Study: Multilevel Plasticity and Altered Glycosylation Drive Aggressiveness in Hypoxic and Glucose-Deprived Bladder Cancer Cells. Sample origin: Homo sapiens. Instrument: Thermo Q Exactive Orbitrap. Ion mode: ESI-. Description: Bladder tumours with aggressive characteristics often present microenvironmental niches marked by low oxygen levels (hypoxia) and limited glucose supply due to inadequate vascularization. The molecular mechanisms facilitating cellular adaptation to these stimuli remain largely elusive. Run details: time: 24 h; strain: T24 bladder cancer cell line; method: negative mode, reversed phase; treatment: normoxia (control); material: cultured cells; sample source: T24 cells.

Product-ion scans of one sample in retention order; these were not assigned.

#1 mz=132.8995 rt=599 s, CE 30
68.9946  1.00; 112.9848  0.39; 115.9203  0.20; 132.8996  0.55

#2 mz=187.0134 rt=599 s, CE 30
74.9949  0.66; 77.9582  0.60; 115.0733  0.53; 125.0968  0.92; 127.8487  0.66; 164.9962  1.00; 165.0512  0.72

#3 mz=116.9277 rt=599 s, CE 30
66.0086  0.09; 73.0282  0.04; 90.0086  0.04; 99.9249  0.25; 100.9251  0.02; 116.9277  1.00

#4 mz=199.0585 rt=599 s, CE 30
61.9872  1.00; 162.8388  0.04; 164.8360  0.05; 165.0043  0.06; 172.0377  0.03

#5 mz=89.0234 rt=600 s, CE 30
55.8299  0.06; 58.2720  0.05; 71.0548  0.05; 86.3288  0.05; 89.0234  1.00

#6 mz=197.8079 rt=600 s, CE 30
60.9592  0.08; 61.9871  0.61; 85.0818  0.08; 137.0588  0.10; 150.1843  0.12; 160.8417  0.45; 162.8387  1.00; 164.9509  0.10; 165.0041  0.15; 165.0503  0.10; 167.1828  0.11; 197.8080  0.50

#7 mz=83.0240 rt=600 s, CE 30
56.2830  0.03; 83.0240  1.00

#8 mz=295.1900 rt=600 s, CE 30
164.9540  0.13; 165.0007  0.21; 227.2015  1.00; 295.1903  0.13

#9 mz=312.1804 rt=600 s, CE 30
52.0203  0.09; 61.9872  1.00; 99.0570  0.09; 113.9838  0.12; 164.9519  0.13; 165.0016  0.24; 237.9717  0.10

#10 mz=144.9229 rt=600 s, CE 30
57.9088  0.05; 80.9947  0.55; 99.0801  0.06; 101.0595  0.06; 115.9199  1.00

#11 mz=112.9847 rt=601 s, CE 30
68.9946  1.00; 112.9847  0.03

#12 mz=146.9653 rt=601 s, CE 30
61.9872  1.00
